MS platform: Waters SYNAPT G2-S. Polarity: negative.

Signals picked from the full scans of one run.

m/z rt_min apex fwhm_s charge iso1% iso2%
158.9784 0.57 1.0e3 12 - - -
124.0070 0.71 6.1e4 17 - - -
167.0207 0.71 5.8e3 17 - - -
308.0994 0.71 4.2e3 20 - - -
170.0458 0.71 1.0e3 44 - - -
234.9994 0.77 4.4e3 12 - - -
171.0063 0.77 2.5e3 12 - - -
382.9905 0.77 2.0e3 17 - - -
324.0373 0.77 1.3e3 12 - - -
145.0614 0.77 1.2e3 24 - - -
431.1400 0.85 4.0e3 20 1 26 -
267.9439 0.85 2.6e3 17 - - -
146.9831 0.91 3.8e3 13 - - -
201.9575 0.91 1.2e3 12 - - -
151.0259 0.99 1.5e5 15 1 5 -
128.0351 0.99 3.2e4 15 1 6 -
243.0623 0.99 2.3e4 12 - - -
177.0403 0.99 1.5e4 12 1 8 -
201.0379 0.99 1.3e4 15 - - -
240.0488 0.99 9.7e3 15 - - -
108.0200 0.99 7.6e3 15 - - -
333.0944 0.99 6.8e3 12 - - -
231.9673 0.99 5.8e3 15 - - -
200.0563 0.99 5.6e3 12 - - -
180.0666 0.99 5.5e3 24 - - -
263.0396 0.99 4.0e3 15 - - -
351.0562 0.99 3.5e3 24 - - -
633.1273 0.99 3.0e3 15 - - -
117.0189 0.99 2.7e3 12 - - -
421.1103 0.99 2.2e3 29 - - -
405.0731 0.99 2.1e3 20 - - -
187.9777 0.99 1.8e3 15 - - -
263.0080 0.99 1.0e3 15 - - -
208.9833 0.99 8.5e2 20 - - -
289.0543 1.05 8.8e3 12 1 10 -
218.9820 1.05 1.1e3 28 - - -
407.0809 1.05 1.1e3 15 - - -
157.0118 1.05 8.7e2 85 - - -
427.0553 1.05 8.0e2 20 - - -
267.0735 1.11 6.9e5 15 1 9 1
379.0872 1.11 2.8e4 15 - - -
135.0309 1.11 2.4e4 20 - - -
335.0608 1.11 1.9e4 17 1 13 -
325.0320 1.11 6.1e3 15 - - -
387.0250 1.11 5.8e3 15 - - -
467.1032 1.11 5.5e3 15 - - -
418.0984 1.11 5.4e3 15 1 13 -
410.0161 1.11 3.9e3 15 - - -
411.9957 1.11 2.5e3 12 - - -
327.0293 1.11 1.9e3 15 1 30 -
447.0745 1.11 1.6e3 15 - - -
406.9908 1.11 1.4e3 12 - - -
397.0323 1.11 1.4e3 20 - - -
403.0483 1.11 1.4e3 20 - - -
420.1139 1.11 1.2e3 12 - - -
429.1271 1.19 9.6e3 17 1 20 -
420.1501 1.19 5.0e3 17 - - -
242.1009 1.19 2.9e3 17 - - -
393.1027 1.19 2.7e3 17 - - -
488.1383 1.19 2.0e3 17 - - -
215.0540 1.19 1.5e3 17 - - -
497.1147 1.19 1.4e3 25 - - -
137.0351 1.19 1.4e3 17 - - -
130.0506 1.19 1.3e3 20 - - -
130.0871 1.24 2.5e4 17 1 7 -
198.0747 1.24 1.1e4 17 - - -
283.1636 1.24 9.5e3 13 - - -
260.0454 1.24 3.3e3 17 1 12 -
556.1255 1.24 1.3e3 17 - - -
334.0499 1.24 1.2e3 25 - - -
188.0459 1.24 1.0e3 24 - - -
266.0614 1.24 8.5e2 20 - - -
283.0685 1.33 2.4e4 17 1 10 -
351.0559 1.33 3.8e3 17 - - -
305.0503 1.33 1.5e3 20 - - -
292.1402 1.33 1.1e3 21 - - -
202.1086 1.33 1.1e3 28 - - -
360.1286 1.38 3.5e3 20 - - -
103.0397 1.38 1.5e3 28 - - -
171.0275 1.38 1.0e3 32 - - -
224.0905 1.38 1.0e3 16 - - -
142.0505 1.46 3.9e3 15 - - -
210.0383 1.46 8.1e2 25 - - -
299.0635 1.58 1.2e3 12 - - -
294.0298 1.71 2.5e3 20 - - -
368.0344 1.71 1.5e3 23 - - -
436.0222 1.71 9.8e2 20 - - -
164.0715 1.79 3.4e4 16 1 10 -
232.0592 1.79 1.5e4 20 1 10 -
147.0449 1.79 5.5e3 16 - - -
135.0309 1.79 5.3e3 17 - - -
351.1327 1.79 5.3e3 12 - - -
134.0471 1.79 5.0e3 17 - - -
394.1123 1.79 1.9e3 12 - - -
103.0550 1.79 8.4e2 16 - - -
218.1034 1.85 1.2e4 13 - - -
144.0662 1.85 6.9e3 13 - - -
212.0539 1.85 2.8e3 17 - - -
151.0259 1.85 2.8e3 17 - - -
286.0903 1.85 2.6e3 13 - - -
187.1086 1.85 1.3e3 20 - - -
203.0828 1.93 3.3e4 12 - - -
271.0704 1.93 1.6e4 12 - - -
181.0507 1.99 5.6e3 12 - - -
222.0779 1.99 3.6e3 12 - - -
295.1281 1.99 2.0e3 17 - - -
144.0456 1.99 1.3e3 25 - - -
617.1380 1.99 9.4e2 15 - - -
172.9917 2.05 1.0e3 24 - - -
434.1312 2.13 1.2e3 20 - - -
212.0030 2.13 1.1e3 20 - - -
158.0824 2.19 5.7e3 17 - - -
619.2910 2.19 2.4e3 28 1 31 23
226.0696 2.27 2.5e3 20 - - -
178.0505 2.27 1.8e3 17 - - -
571.2902 2.27 1.3e3 45 1 30 -
121.0290 2.40 5.5e3 12 - - -
172.0978 2.66 1.6e4 21 - - -
207.0121 2.66 8.4e3 13 - - -
130.0871 2.66 7.7e3 16 - - -
240.0855 2.66 4.6e3 21 - - -
206.0824 2.87 1.2e4 12 - - -
165.9791 2.93 6.6e3 12 - - -
130.9661 2.99 2.1e3 267 - - -
378.9190 3.07 1.2e3 249 - - -
144.0452 3.21 2.6e3 12 - - -
337.0392 3.26 6.7e3 20 1 19 -
165.9788 3.40 5.9e3 12 - - -
180.9730 3.40 1.6e3 250 - - -
187.0973 3.60 6.2e3 20 - - -
209.0794 3.60 4.0e3 20 - - -
321.0440 3.68 3.3e4 16 1 15 4
343.0263 3.68 1.9e3 12 - - -
452.9234 4.01 1.2e3 250 - - -
242.9437 4.06 1.7e3 250 - - -
351.0549 4.06 1.6e3 43 - - -
530.2796 4.06 1.4e3 20 - - -
194.9054 4.06 8.9e2 286 - - -
112.9853 4.28 4.1e3 282 - - -
500.2703 4.34 3.1e3 12 - - -
195.9130 4.40 1.3e3 242 - - -
145.9306 4.48 3.5e3 307 - - -
514.2857 4.53 4.5e3 13 - - -
248.9607 4.53 3.5e3 254 - - -
151.9232 4.61 1.1e3 209 - - -
377.0714 4.75 1.9e3 15 - - -
146.9610 4.75 1.1e3 247 - - -
235.9262 4.81 2.5e3 229 - - -
289.8856 4.81 1.6e3 245 - - -
209.0948 4.94 1.2e4 16 1 7 -
101.9406 4.94 1.0e3 249 - - -
240.9069 4.94 9.4e2 43 - - -
277.0820 4.94 8.2e2 13 - - -
310.9312 5.00 1.2e3 89 - - -
365.8882 5.00 9.4e2 176 - - -
174.9561 5.28 6.3e3 262 - - -
397.8605 5.28 1.0e3 202 1 29 -
165.9789 5.33 3.6e4 15 1 9 8
394.8880 5.33 9.0e3 15 - - -
396.8860 5.33 6.2e3 15 - - -
134.0070 5.33 2.1e3 15 - - -
384.9357 5.41 1.4e3 113 - - -
398.8824 5.41 1.1e3 20 - - -
243.8802 5.41 9.9e2 257 - - -
316.9483 5.47 2.5e3 254 - - -
207.9312 5.47 1.1e3 282 - - -
213.1132 5.55 9.0e3 13 - - -
239.9032 5.55 3.6e3 282 - - -
281.1003 5.55 2.6e3 13 - - -
530.2804 5.75 1.3e4 20 - - -
532.2844 5.75 1.4e3 24 - - -
329.1144 6.02 2.9e3 34 - - -
831.5144 6.02 2.4e3 25 - - -
848.5360 6.02 1.2e3 46 1 58 -
844.5035 6.02 8.4e2 20 - - -
830.5201 6.08 4.1e3 32 1 39 -
828.5018 6.08 1.7e3 37 1 37 -
826.4907 6.08 1.5e3 25 1 43 -
842.5570 6.08 1.1e3 29 1 43 -
814.5237 6.08 9.7e2 37 - - -
802.4917 6.08 9.3e2 24 - - -
514.2856 6.16 3.6e6 17 1 28 8
832.5328 6.16 1.5e3 32 1 29 -
582.2729 6.22 1.6e5 17 1 25 -
650.2604 6.22 2.4e4 17 - - -
510.2540 6.22 1.3e4 17 1 32 -
718.2472 6.22 9.1e3 17 - - -
530.2803 6.22 5.7e3 29 1 32 -
747.5671 6.22 3.9e3 34 1 44 16
687.5469 6.22 1.7e3 32 1 37 -
812.5104 6.22 1.3e3 37 1 46 -
309.1019 6.28 4.7e3 16 - - -
800.5469 6.28 2.1e3 29 1 51 -
663.3399 6.28 1.8e3 21 1 56 -
296.6173 6.36 2.8e4 17 2 29 -
802.5627 6.36 2.4e4 33 1 45 -
580.2578 6.36 1.6e4 13 1 28 -
826.5625 6.36 1.2e4 29 1 46 -
736.4944 6.36 5.9e3 33 1 39 -
648.2450 6.36 3.5e3 17 1 27 -
760.4940 6.36 2.3e3 29 1 48 -
824.5457 6.36 2.2e3 29 1 57 -
716.2318 6.36 1.9e3 17 - - -
776.5465 6.36 1.4e3 29 1 50 -
549.3067 6.36 1.3e3 36 - - -
712.4943 6.36 1.2e3 46 1 58 -
795.5731 6.36 8.8e2 21 - - -
782.5366 6.36 8.7e2 36 1 71 -
778.5041 6.36 8.2e2 29 - - -
512.2702 6.42 2.9e5 13 1 26 -
762.5103 6.42 7.0e4 29 1 45 -
738.5100 6.42 2.6e4 54 1 43 -
714.5099 6.42 2.2e4 78 1 40 28
804.5767 6.42 1.5e4 61 1 46 15
740.5240 6.42 1.4e4 87 1 35 -
828.5764 6.42 6.1e3 33 1 45 -
816.5660 6.42 1.2e3 33 - - -
746.5158 6.42 9.4e2 58 - - -
728.5257 6.42 8.6e2 124 1 67 -
528.2640 6.42 8.5e2 37 - - -
764.5236 6.50 3.0e4 70 1 38 -
788.5261 6.50 1.4e4 58 1 48 -
830.5936 6.50 1.2e4 100 1 47 -
830.4989 6.50 9.3e3 29 1 50 -
832.5130 6.50 5.3e3 95 1 38 -
786.5101 6.50 1.6e3 58 1 69 -
818.5675 6.50 1.4e3 33 - - -
778.5634 6.50 1.4e3 83 1 57 -
784.5084 6.50 1.3e3 50 - - -
752.5262 6.50 1.2e3 90 1 61 -
816.5573 6.50 1.0e3 58 - - -
722.5149 6.50 9.4e2 95 1 47 -
766.5412 6.56 1.0e5 116 1 44 16
742.5412 6.56 3.7e4 120 1 44 15
790.5411 6.56 3.2e4 112 1 43 24
832.6079 6.56 6.2e3 202 - - -
494.2597 6.56 4.5e3 37 1 28 -
487.3086 6.56 3.2e3 25 - - -
492.2432 6.56 2.8e3 29 - - -
811.5326 6.56 2.2e3 120 - - -
774.5369 6.56 1.9e3 87 1 50 101
750.5454 6.56 1.3e3 162 1 55 -
771.5743 6.56 1.1e3 120 - - -
748.5293 6.56 8.4e2 58 1 53 -
566.2788 6.64 1.4e4 21 1 25 -
547.2946 6.64 4.1e3 16 1 28 -
546.2859 6.64 1.5e3 21 - - -
413.2187 6.64 1.3e3 37 - - -
281.1403 6.64 1.0e3 21 - - -
661.3245 6.64 8.3e2 49 - - -
514.2868 6.70 4.7e6 12 1 31 8
498.2913 6.70 4.0e5 12 1 25 7
582.2739 6.70 1.2e5 12 1 27 9
650.2617 6.70 1.6e4 21 - - -
313.1202 6.70 7.4e3 17 - - -
661.3625 6.70 4.1e3 29 1 30 11
517.3190 6.70 3.6e3 21 - - -
559.2975 6.70 1.8e3 21 - - -
388.2535 6.70 1.0e3 37 - - -
649.3582 6.77 4.0e3 33 1 41 -
511.2579 6.77 1.9e3 29 - - -
535.3309 6.77 8.7e2 29 - - -
496.2754 6.85 9.9e4 21 1 26 -
564.2633 6.85 6.4e3 21 - - -
501.3239 6.85 4.1e3 24 - - -
545.2790 6.85 1.2e3 29 - - -
329.2340 6.91 3.8e3 22 - - -
621.3341 6.91 8.6e2 33 - - -
515.2685 6.99 3.7e3 17 - - -
487.3072 6.99 2.8e3 42 - - -
503.3377 6.99 2.6e3 25 1 31 -
357.1430 6.99 2.2e3 29 - - -
489.3226 6.99 2.0e3 22 - - -
647.3455 7.05 1.7e4 17 1 38 -
543.2565 7.05 5.9e3 17 - - -
471.3132 7.05 4.9e3 12 - - -
307.1951 7.05 1.8e3 37 - - -
178.0670 7.05 1.5e3 46 - - -
498.2909 7.13 3.0e5 12 1 24 7
407.2811 7.13 1.7e5 20 1 22 -
453.2869 7.13 9.6e4 20 1 22 -
267.1142 7.13 6.8e4 12 - - -
475.2688 7.13 4.1e4 20 - - -
566.2789 7.13 1.3e4 20 - - -
837.5489 7.13 4.9e3 20 1 48 -
816.5720 7.13 3.8e3 20 1 34 -
660.3494 7.13 3.4e3 25 - - -
291.1999 7.13 1.5e3 99 - - -
781.5605 7.13 9.9e2 95 - - -
569.2749 7.13 8.2e2 63 - - -
405.2656 7.19 3.5e4 17 1 26 -
451.2715 7.19 1.6e4 24 1 27 -
531.3007 7.19 1.1e4 20 1 31 -
473.2537 7.19 9.8e3 20 1 25 -
571.2905 7.19 6.3e3 37 1 26 9
533.3129 7.19 5.2e3 25 1 39 -
541.2408 7.19 2.6e3 16 - - -
407.1875 7.19 1.3e3 71 - - -
469.2982 7.19 1.0e3 25 - - -
223.1343 7.19 9.1e2 41 - - -
848.5479 7.19 8.2e2 63 - - -
473.3285 7.25 6.7e4 16 - - -
501.3229 7.25 6.0e3 24 1 29 -
543.3010 7.25 1.6e3 24 - - -
515.3053 7.25 1.5e3 25 - - -
341.1979 7.25 1.5e3 63 - - -
393.1922 7.25 1.5e3 16 - - -
812.5386 7.25 8.2e2 49 1 42 46
568.2982 7.33 1.3e3 32 - - -
405.1932 7.33 9.9e2 24 - - -
749.9382 7.33 9.6e2 112 - - -
337.2060 7.39 2.4e4 29 1 18 95
407.2807 7.39 1.8e4 17 - - -
597.3062 7.39 3.5e3 44 1 32 -
633.3632 7.39 2.0e3 36 - - -
267.1141 7.47 5.4e4 13 - - -
391.2860 7.47 2.7e4 17 - - -
494.2951 7.47 4.2e3 20 - - -
770.5693 7.47 3.1e3 120 - - -
371.1579 7.47 1.0e3 82 - - -
293.1774 7.53 4.8e3 17 - - -
645.3296 7.53 1.6e3 17 1 65 -
261.1494 7.53 9.5e2 20 - - -
389.2707 7.53 8.1e2 29 - - -
471.3128 7.61 5.9e3 24 - - -
631.3498 7.61 5.7e3 24 - - -
529.2847 7.61 2.4e3 32 - - -
647.3452 7.61 2.3e3 20 1 63 -
780.5573 7.61 2.1e3 133 - - -
283.1106 7.61 2.0e3 20 - - -
818.5747 7.61 1.6e3 136 1 62 -
377.2722 7.61 1.4e3 29 - - -
469.2963 7.61 1.2e3 34 - - -
785.6557 7.61 1.2e3 166 1 63 -
309.1734 7.61 1.1e3 73 - - -
623.3464 7.61 9.8e2 54 1 50 -
625.3570 7.61 9.1e2 34 - - -
585.3057 7.61 8.3e2 54 - - -
485.3288 7.67 8.4e3 20 1 33 -
833.6123 7.67 2.6e3 202 - - -
485.2910 7.67 2.0e3 20 1 35 -
185.0747 7.67 1.2e3 58 - - -
643.3167 7.67 8.4e2 58 - - -
319.2317 7.73 3.7e4 41 1 18 5
831.6611 7.73 8.1e3 145 1 46 -
335.2231 7.73 5.9e3 12 - - -
517.3175 7.73 5.8e3 20 1 32 -
451.2014 7.73 5.5e3 24 - - -
769.5567 7.73 5.4e3 141 - - -
810.5282 7.73 4.4e3 120 - - -
771.6402 7.73 2.8e3 148 - - -
387.2192 7.73 1.4e3 29 - - -
842.4667 7.73 1.0e3 99 1 59 -
643.3226 7.73 9.6e2 58 - - -
723.3775 7.73 9.1e2 49 - - -
650.3649 7.81 2.1e3 20 - - -
846.6800 7.81 1.8e3 131 - - -
363.1815 7.81 1.5e3 25 - - -
305.1759 7.81 1.1e3 12 - - -
313.2389 7.87 1.3e4 12 - - -
515.3054 7.87 7.3e3 12 - - -
524.3007 7.87 3.5e3 75 1 30 -
365.1976 7.87 1.6e3 32 - - -
797.6557 7.87 1.5e3 141 1 53 -
377.1972 7.87 1.4e3 20 - - -
373.2033 7.87 1.1e3 49 - - -
820.5859 7.87 8.7e2 111 - - -
305.2160 7.95 2.5e4 53 1 19 6
806.5956 7.95 1.1e3 58 - - -
845.6772 8.01 2.8e3 148 - - -
437.2678 8.01 1.6e3 75 1 36 -
833.6690 8.01 1.6e3 95 - - -
295.1377 8.01 1.5e3 25 - - -
772.6430 8.01 1.5e3 148 - - -
630.3386 8.01 1.5e3 36 - - -
645.3652 8.01 1.1e3 29 - - -
241.0124 8.01 1.0e3 20 - - -
487.3417 8.01 8.4e2 37 - - -
497.3155 8.01 8.3e2 34 - - -
599.3218 8.09 8.9e5 25 1 25 5
667.3094 8.09 2.4e4 25 1 29 7
562.3169 8.09 2.2e4 20 - - -
435.2066 8.09 1.5e4 16 - - -
452.2792 8.09 9.0e3 20 - - -
437.2215 8.09 7.1e3 24 1 23 -
498.2641 8.09 5.7e3 12 - - -
735.2973 8.09 4.5e3 25 1 35 -
471.3124 8.09 3.9e3 12 - - -
455.3179 8.09 3.6e3 24 1 22 -
699.2490 8.09 2.9e3 20 1 42 -
803.2854 8.09 2.3e3 20 - - -
739.2398 8.09 2.1e3 29 1 49 -
315.0497 8.09 1.2e3 20 - - -
683.2821 8.09 1.0e3 25 - - -
453.3022 8.09 1.0e3 25 - - -
655.2410 8.09 9.4e2 20 - - -
381.2321 8.15 3.4e4 21 1 19 8
686.3335 8.15 1.3e4 20 - - -
542.2540 8.15 6.9e3 17 - - -
277.1823 8.15 2.6e3 20 - - -
